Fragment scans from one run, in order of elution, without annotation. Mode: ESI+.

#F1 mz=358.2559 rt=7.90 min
81.070	8
91.053	5
93.071	5
95.084	13
96.086	5
98.973	100
107.084	11
109.099	16
115.006	6
116.985	34
121.100	10
123.115	6
133.103	10
134.997	16
135.117	14
147.114	6
149.132	7
159.114	4
161.129	5
168.114	10
177.120	7
180.116	10
187.150	6
189.123	68
198.105	5
198.127	13
199.130	4
321.282	10
333.211	5
335.229	18

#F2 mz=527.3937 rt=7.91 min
98.973	20
116.985	6
189.122	100
190.124	5
198.127	66
232.059	4
321.283	4
335.223	7
358.265	48
358.764	20
359.268	4
377.237	36
378.241	9

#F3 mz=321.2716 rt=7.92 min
79.052	14
81.033	8
81.068	21
87.044	10
91.053	54
92.057	6
93.068	46
94.071	4
95.048	17
95.084	100
96.088	7
97.064	7
105.068	44
107.084	36
108.087	5
109.100	50
113.058	25
117.069	20
119.084	35
121.099	23
122.104	4
123.080	4
123.115	7
131.084	33
133.100	27
135.116	16
145.101	17
147.116	14
159.117	7
161.131	9
173.133	7
175.149	5

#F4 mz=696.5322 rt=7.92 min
189.121	20
198.127	26
358.264	100
358.765	44
359.267	12
361.271	87
362.275	6
377.236	8

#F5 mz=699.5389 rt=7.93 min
189.122	8
198.127	11
358.264	33
358.765	19
359.267	6
361.271	100
362.275	22

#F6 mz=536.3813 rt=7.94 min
95.086	21
98.973	51
104.104	20
107.087	16
109.099	31
119.082	22
121.099	22
130.997	18
135.117	39
157.014	19
169.010	19
183.032	21
189.121	100
191.176	17
198.127	80
201.043	19
203.023	36
217.043	16
241.037	35
245.026	27
263.235	28
311.114	19
321.279	80
333.192	17
335.226	20
337.207	25
358.264	31
358.762	20
377.233	40
378.245	16
392.212	19
393.208	51
394.208	21
395.212	57
396.219	24
397.205	22

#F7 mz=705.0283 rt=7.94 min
109.099	5
189.121	27
198.127	30
241.037	4
245.032	4
263.237	8
297.101	7
303.268	6
321.280	28
358.263	100
358.765	45
359.267	8
361.272	15
362.276	16
363.281	11
365.252	4
366.260	10
366.764	4
367.250	13
367.280	15
367.752	6
368.251	5
377.236	17
378.241	4
393.210	20
394.212	9
395.209	24
396.216	8
397.207	10

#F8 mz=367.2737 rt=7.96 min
95.084	27
98.975	100
105.075	17
109.100	33
121.101	23
123.116	26
131.001	80
132.957	28
134.996	25
142.993	30
145.008	31
149.011	54
150.969	23
154.999	24
157.014	30
160.993	17
167.028	40
169.006	25
171.017	19
173.007	31
174.989	15
176.982	20
183.047	15
191.029	22
195.071	15
203.018	22
207.027	15
209.082	17
213.024	18
239.049	17
263.088	16
335.224	17
337.209	30
338.215	15
365.141	15
365.196	15

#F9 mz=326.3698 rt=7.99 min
96.089	12
184.207	16
186.221	100
187.225	33
319.192	8

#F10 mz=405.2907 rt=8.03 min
151.074	100
152.079	13
177.090	4
191.107	17
205.121	4

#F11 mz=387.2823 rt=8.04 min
99.078	9
107.079	6
151.071	19
159.077	5
161.095	8
163.112	7
173.095	6
175.112	16
176.043	5
176.085	12
177.091	30
189.129	8
191.108	100
192.110	11
204.109	5
205.117	15
224.088	5
225.044	7
329.201	6
368.254	7

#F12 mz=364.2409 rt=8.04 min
95.083	11
105.070	5
108.044	14
110.060	10
133.101	10
135.112	5
136.038	100
137.043	5
145.101	6
149.128	5
154.051	11
189.164	7
234.112	6
285.257	4
320.259	4
346.239	12

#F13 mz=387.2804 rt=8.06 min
135.080	8
143.086	4
147.107	5
148.112	4
151.074	35
152.076	4
163.140	4
175.111	16
177.090	23
178.093	4
189.128	9
191.106	100
192.112	13
193.122	5
205.122	31
255.120	7
293.183	6

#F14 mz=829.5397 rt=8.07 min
168.102	5
172.045	6
184.070	9
228.036	4
277.212	9
377.257	7
426.209	4
426.276	100
427.279	75
428.282	21
461.217	4
462.233	4
465.164	4
477.166	8
479.213	5
479.302	7
484.353	4
622.035	6
827.549	5

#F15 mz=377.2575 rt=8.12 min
95.080	12
100.078	7
107.083	8
109.097	9
117.064	9
119.086	13
121.101	12
121.964	6
130.998	10
135.114	7
136.041	11
149.011	21
153.004	13
159.118	7
164.046	7
167.021	25
175.146	7
192.079	7
202.010	7
217.076	7
219.103	7
258.110	8
291.091	6
319.194	39
320.199	18
321.202	15
337.205	100
338.207	54
339.211	24
341.203	10
355.212	9
356.215	7
375.244	12

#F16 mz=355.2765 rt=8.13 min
81.068	20
91.052	29
93.067	30
95.084	92
97.102	6
105.068	29
107.084	43
109.100	75
110.106	13
119.084	55
121.099	42
123.082	6
123.115	30
133.100	40
134.104	6
135.115	32
137.092	6
137.131	21
147.115	46
148.118	7
149.132	35
151.147	14
161.132	51
162.136	8
163.147	25
165.160	6
175.147	28
177.160	8
181.160	7
189.163	21
203.177	9
245.225	54
246.230	12
263.237	100
264.239	14
337.271	26

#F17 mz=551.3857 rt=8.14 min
109.101	5
131.001	23
149.012	19
167.022	15
197.119	20
206.122	7
243.140	4
263.236	13
264.240	4
319.193	38
320.195	6
337.204	100
337.272	10
338.208	15
355.217	6
374.258	17
374.754	7
393.231	9

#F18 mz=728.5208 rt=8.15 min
197.119	17
206.125	5
243.143	6
263.236	4
319.193	5
337.204	19
337.273	4
374.258	55
374.760	26
375.254	12
377.266	100
378.270	9
393.229	5

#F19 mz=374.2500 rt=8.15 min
95.080	5
109.098	8
119.085	4
121.101	4
123.116	4
130.999	18
147.115	4
149.011	29
161.130	4
167.023	16
263.237	8
319.196	35
320.199	7
337.204	100
338.209	16
355.215	5

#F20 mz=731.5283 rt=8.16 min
337.204	6
374.258	12
374.758	6
375.255	8
377.266	100
378.269	21

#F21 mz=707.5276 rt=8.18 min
353.267	35
354.269	5
375.251	100
376.254	22
377.264	51
378.267	10

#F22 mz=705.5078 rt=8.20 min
353.266	17
354.270	5
375.249	100
376.255	18
377.264	20

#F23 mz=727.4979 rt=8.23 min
375.251	100
376.251	20
377.267	17

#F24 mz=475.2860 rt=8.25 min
147.116	5
165.094	5
196.058	8
196.137	5
251.002	4
251.046	100
252.052	13
307.108	78
308.113	16
336.279	4
363.173	53
364.174	13
419.224	6

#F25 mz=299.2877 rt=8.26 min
81.068	14
93.071	9
95.084	100
96.090	7
97.100	22
109.100	58
111.112	6
123.114	14
124.116	5
177.006	4

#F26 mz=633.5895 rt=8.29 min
95.084	77
96.087	7
97.100	28
109.099	100
110.103	11
111.115	24
123.115	42
125.131	12
137.131	19
139.147	5
151.146	11
165.164	9
179.180	6
193.196	7
207.209	10
221.227	5
227.238	4
263.273	37
264.277	11
281.282	54
282.286	11
299.293	19
300.297	7

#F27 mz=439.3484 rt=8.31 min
95.084	16
107.083	8
109.099	25
119.085	11
121.100	23
123.116	9
133.101	21
135.115	31
147.114	19
149.129	18
153.091	11
161.132	18
163.146	21
175.145	16
177.165	17
179.101	7
189.163	68
190.167	7
191.180	24
192.184	12
201.163	27
203.178	100
204.180	21
205.194	30
207.174	10
209.077	7
215.178	10
217.193	14
227.177	10
231.208	9
241.191	7
249.190	11
261.183	7
283.243	22
297.254	11
393.348	12

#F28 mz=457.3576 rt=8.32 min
95.084	5
105.070	5
107.086	8
109.101	7
119.080	8
121.099	16
133.100	9
135.114	7
147.118	7
149.133	6
161.132	8
163.146	14
167.105	8
175.149	7
177.165	12
189.163	37
190.170	4
191.177	64
192.180	13
201.164	5
203.179	100
204.184	8
205.195	10
217.196	9
221.187	7
249.186	12
250.185	5
436.286	9
437.287	8
439.359	5

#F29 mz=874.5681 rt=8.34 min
208.070	9
335.193	5
339.271	12
340.275	5
354.173	5
357.276	20
358.289	5
399.246	4
403.273	5
464.282	100
465.288	35
466.285	10

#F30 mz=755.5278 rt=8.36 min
374.301	16
375.250	100
375.310	7
376.254	26
377.258	6
399.248	8
400.256	6
401.265	13
402.269	5
403.281	56
404.286	19

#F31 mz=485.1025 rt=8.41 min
97.100	51
114.089	51
132.053	45
133.102	58
149.134	51
162.957	39
185.167	41
186.121	40
221.994	38
223.065	53
225.051	100
227.040	90
230.937	41
237.112	41
300.067	76
301.061	70
302.061	52
356.327	73
357.330	57

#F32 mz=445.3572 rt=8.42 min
137.095	10
165.091	100
166.095	13
177.090	7
189.089	4
203.108	16

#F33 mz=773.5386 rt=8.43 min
393.262	100
394.262	22
401.266	21
402.265	6
403.283	89
404.285	29

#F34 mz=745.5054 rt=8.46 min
375.251	100
376.255	25
377.257	7
393.264	34
394.270	5

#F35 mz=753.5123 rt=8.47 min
375.250	100
376.254	19
401.267	93
402.270	27
403.279	14

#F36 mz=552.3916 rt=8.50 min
104.104	21
165.092	6
184.073	100
534.393	5

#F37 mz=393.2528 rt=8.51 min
100.981	26
107.086	31
133.101	27
136.114	26
152.969	26
157.017	45
171.013	32
173.011	36
178.978	35
199.110	30
273.055	28
303.184	28
333.241	100
365.181	28

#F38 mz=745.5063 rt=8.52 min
375.252	100
376.255	23
393.262	96
394.266	19

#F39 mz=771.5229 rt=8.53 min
393.262	100
394.267	18
401.267	21
402.270	8
403.282	59
404.287	9

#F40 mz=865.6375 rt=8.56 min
227.107	4
321.278	6
403.282	32
404.284	6
483.346	14
484.355	21
485.360	100
486.362	22
487.375	5

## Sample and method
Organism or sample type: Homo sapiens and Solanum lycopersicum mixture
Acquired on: maXis
Run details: serum percent: 50; extract: 70/30 methanol/water, SPE Oasis HLB; material: mixture of human serum (NIST SRM 1950), human fecal extracts and tomato seedling extract
Study: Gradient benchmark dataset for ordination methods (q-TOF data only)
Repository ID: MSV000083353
